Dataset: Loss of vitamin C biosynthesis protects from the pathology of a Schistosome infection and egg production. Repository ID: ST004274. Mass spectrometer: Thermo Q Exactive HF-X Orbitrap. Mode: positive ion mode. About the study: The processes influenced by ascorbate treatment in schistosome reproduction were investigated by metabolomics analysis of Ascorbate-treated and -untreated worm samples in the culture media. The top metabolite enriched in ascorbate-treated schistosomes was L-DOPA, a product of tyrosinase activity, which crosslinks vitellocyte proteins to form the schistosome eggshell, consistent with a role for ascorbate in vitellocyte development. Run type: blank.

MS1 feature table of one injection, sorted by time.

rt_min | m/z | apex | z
2.93 | 168.065 | 2.9e5 | -
2.93 | 235.124 | 2.4e5 | -
2.93 | 76.039 | 1.8e5 | -
2.93 | 445.163 | 1.5e5 | -
2.93 | 198.087 | 1.2e5 | -
2.93 | 162.112 | 1.1e5 | -
2.93 | 365.206 | 1.0e5 | -
2.93 | 637.303 | 7.3e4 | -
2.93 | 261.087 | 7.2e4 | -
2.93 | 638.400 | 6.7e4 | -
2.93 | 147.076 | 4.9e4 | -
2.93 | 102.034 | 4.8e4 | -
2.93 | 128.081 | 4.0e4 | -
2.95 | 423.181 | 4.0e5 | -
2.95 | 239.105 | 3.2e5 | -
2.95 | 186.055 | 1.8e5 | -
2.95 | 150.055 | 1.6e5 | -
2.95 | 119.126 | 1.5e5 | -
2.95 | 246.144 | 1.0e5 | -
2.95 | 182.190 | 8.6e4 | -
2.95 | 209.164 | 6.0e4 | -
2.95 | 107.967 | 5.5e4 | -
2.95 | 468.388 | 4.5e4 | -
2.95 | 119.049 | 4.2e4 | -
2.95 | 227.127 | 3.9e4 | -
2.97 | 219.133 | 2.1e5 | -
2.97 | 199.001 | 9.4e4 | -
2.97 | 143.081 | 8.7e4 | -
2.97 | 94.045 | 5.5e4 | -
2.97 | 217.104 | 4.0e4 | -
2.99 | 158.040 | 8.6e4 | -
2.99 | 213.093 | 6.2e4 | -
2.99 | 123.940 | 6.0e4 | -
3.01 | 78.956 | 1.9e5 | -
3.01 | 87.092 | 1.2e5 | -
3.01 | 120.065 | 1.0e5 | -
3.01 | 88.021 | 9.4e4 | -
3.01 | 532.437 | 7.5e4 | -
3.01 | 98.919 | 6.8e4 | -
3.03 | 72.081 | 8.1e4 | -
3.05 | 316.211 | 5.5e4 | -
3.06 | 383.216 | 1.3e5 | -
3.06 | 215.093 | 8.0e4 | -
3.06 | 610.182 | 7.6e4 | -
3.06 | 146.117 | 7.2e4 | -
3.06 | 512.414 | 5.5e4 | -
3.06 | 83.047 | 4.0e4 | -
3.08 | 310.200 | 1.9e5 | -
3.08 | 322.077 | 8.6e4 | -
3.08 | 95.085 | 8.2e4 | -
3.08 | 215.102 | 8.1e4 | -
3.08 | 102.055 | 7.4e4 | -
3.08 | 424.185 | 6.8e4 | -
3.08 | 515.412 | 6.7e4 | -
3.08 | 206.992 | 6.6e4 | -
3.08 | 360.977 | 6.4e4 | -
3.08 | 239.094 | 4.5e4 | -
3.10 | 498.344 | 6.1e4 | -
3.10 | 167.106 | 4.1e4 | -
3.10 | 212.070 | 4.0e4 | -
3.10 | 180.065 | 3.9e4 | -
3.12 | 326.377 | 5.2e5 | -
3.12 | 228.195 | 1.8e5 | -
3.12 | 172.152 | 1.7e5 | -
3.12 | 367.367 | 1.5e5 | -
3.12 | 195.087 | 1.4e5 | -
3.12 | 172.907 | 1.2e5 | -
3.12 | 446.119 | 9.8e4 | -
3.12 | 213.093 | 9.7e4 | -
3.12 | 107.060 | 8.2e4 | -
3.12 | 116.052 | 7.6e4 | -
3.12 | 236.072 | 7.3e4 | -
3.12 | 209.012 | 7.0e4 | -
3.12 | 300.201 | 6.3e4 | -
3.12 | 634.451 | 6.2e4 | -
3.12 | 283.174 | 5.8e4 | -
3.12 | 194.997 | 5.7e4 | -
3.12 | 165.102 | 5.2e4 | -
3.12 | 584.352 | 5.1e4 | -
3.12 | 132.065 | 5.0e4 | -
3.14 | 128.070 | 1.8e5 | -
3.14 | 80.948 | 1.7e5 | -
3.14 | 194.084 | 1.2e5 | -
3.14 | 273.188 | 1.1e5 | -
3.14 | 194.117 | 1.1e5 | -
3.14 | 438.377 | 9.2e4 | -
3.14 | 405.198 | 6.2e4 | -
3.14 | 259.107 | 5.5e4 | -
3.14 | 105.074 | 5.2e4 | -
3.14 | 160.096 | 5.1e4 | -
3.14 | 151.096 | 4.9e4 | -
3.14 | 159.076 | 4.6e4 | -
3.14 | 388.252 | 4.3e4 | -
3.16 | 114.091 | 6.3e5 | -
3.16 | 208.117 | 1.6e5 | -
3.16 | 372.100 | 9.4e4 | -
3.16 | 220.117 | 5.9e4 | -
3.16 | 394.351 | 5.7e4 | -
3.16 | 158.080 | 4.5e4 | -
3.16 | 151.086 | 3.9e4 | -
3.18 | 195.076 | 2.3e5 | -
3.18 | 82.052 | 1.2e5 | -
3.18 | 118.110 | 7.8e4 | -
3.18 | 430.974 | 7.8e4 | -
3.18 | 110.060 | 7.4e4 | -
3.18 | 472.959 | 4.1e4 | -
3.20 | 232.061 | 2.0e5 | -
3.20 | 246.206 | 1.9e5 | -
3.20 | 112.895 | 1.8e5 | -
3.20 | 207.017 | 1.6e5 | -
3.20 | 192.138 | 1.6e5 | -
3.20 | 328.211 | 1.1e5 | -
3.20 | 531.405 | 8.3e4 | -
3.20 | 300.472 | 6.1e4 | -
3.20 | 97.065 | 4.8e4 | -
3.22 | 210.133 | 7.5e5 | 1
3.22 | 212.101 | 4.3e5 | -
3.22 | 212.097 | 4.2e5 | -
3.22 | 298.345 | 3.0e5 | -
3.22 | 248.035 | 2.5e5 | -
3.22 | 212.089 | 1.9e5 | -
3.22 | 276.133 | 1.3e5 | -
3.22 | 118.110 | 9.2e4 | -
3.22 | 421.172 | 8.0e4 | -
3.22 | 110.071 | 7.8e4 | -
3.22 | 537.393 | 7.6e4 | -
3.22 | 86.097 | 6.8e4 | -
3.22 | 638.401 | 6.8e4 | -
3.22 | 340.393 | 6.2e4 | -
3.22 | 215.094 | 5.8e4 | -
3.22 | 98.060 | 5.6e4 | -
3.22 | 459.348 | 4.4e4 | -
3.22 | 185.165 | 4.4e4 | -
3.24 | 360.361 | 6.5e5 | 1
3.24 | 414.999 | 2.3e5 | 1
3.24 | 212.038 | 1.3e5 | -
3.24 | 482.404 | 8.6e4 | -
3.24 | 230.247 | 8.0e4 | -
3.24 | 179.063 | 7.7e4 | -
3.24 | 81.070 | 5.8e4 | -
3.24 | 119.085 | 5.4e4 | -
3.24 | 102.034 | 5.1e4 | -
3.24 | 262.110 | 4.0e4 | -
3.26 | 368.424 | 2.2e5 | 1
3.26 | 354.078 | 1.7e5 | -
3.26 | 212.153 | 1.3e5 | -
3.26 | 118.064 | 1.2e5 | -
3.26 | 590.424 | 1.1e5 | -
3.26 | 168.068 | 1.0e5 | -
3.26 | 285.133 | 5.3e4 | -
3.26 | 610.369 | 4.9e4 | -
3.28 | 141.065 | 8.4e4 | -
3.28 | 237.134 | 8.1e4 | -
3.28 | 142.086 | 5.5e4 | -
3.28 | 118.094 | 5.0e4 | -
3.28 | 178.127 | 4.0e4 | -
3.29 | 157.045 | 6.3e4 | -
3.29 | 77.869 | 4.4e4 | -
3.31 | 235.164 | 3.1e5 | -
3.31 | 156.933 | 2.3e5 | -
3.31 | 172.907 | 1.0e5 | -
3.31 | 75.055 | 7.9e4 | -
3.31 | 106.045 | 7.1e4 | -
3.31 | 190.107 | 6.0e4 | -
3.31 | 77.824 | 4.3e4 | -
3.33 | 186.221 | 2.1e5 | -
3.33 | 129.102 | 1.0e5 | -
3.33 | 146.081 | 7.1e4 | -
3.33 | 106.065 | 5.4e4 | -
3.33 | 536.164 | 5.3e4 | -
3.33 | 242.174 | 4.7e4 | -
3.33 | 393.309 | 3.8e4 | -
3.35 | 169.133 | 2.4e5 | -
3.35 | 212.088 | 1.5e5 | -
3.35 | 399.026 | 1.4e5 | -
3.35 | 140.959 | 1.4e5 | -
3.35 | 239.148 | 1.0e5 | -
3.35 | 314.341 | 7.4e4 | -
3.35 | 439.290 | 7.4e4 | -
3.35 | 347.334 | 6.9e4 | -
3.35 | 232.143 | 6.3e4 | -
3.35 | 200.128 | 5.5e4 | -
3.35 | 212.118 | 5.4e4 | -
3.35 | 102.128 | 5.1e4 | -
3.35 | 146.018 | 5.1e4 | -
3.35 | 139.086 | 4.7e4 | -
3.35 | 127.096 | 4.7e4 | -
3.35 | 215.138 | 4.2e4 | -
3.37 | 193.001 | 1.3e5 | -
3.37 | 221.169 | 1.1e5 | -
3.37 | 152.948 | 9.4e4 | -
3.37 | 634.450 | 8.2e4 | -
3.37 | 199.001 | 5.2e4 | -
3.37 | 145.097 | 5.2e4 | -
3.37 | 610.182 | 5.1e4 | -
3.37 | 182.190 | 4.9e4 | -
3.37 | 432.280 | 4.8e4 | -
3.37 | 299.349 | 3.9e4 | -
3.37 | 115.094 | 3.6e4 | -
3.37 | 136.112 | 3.4e4 | -
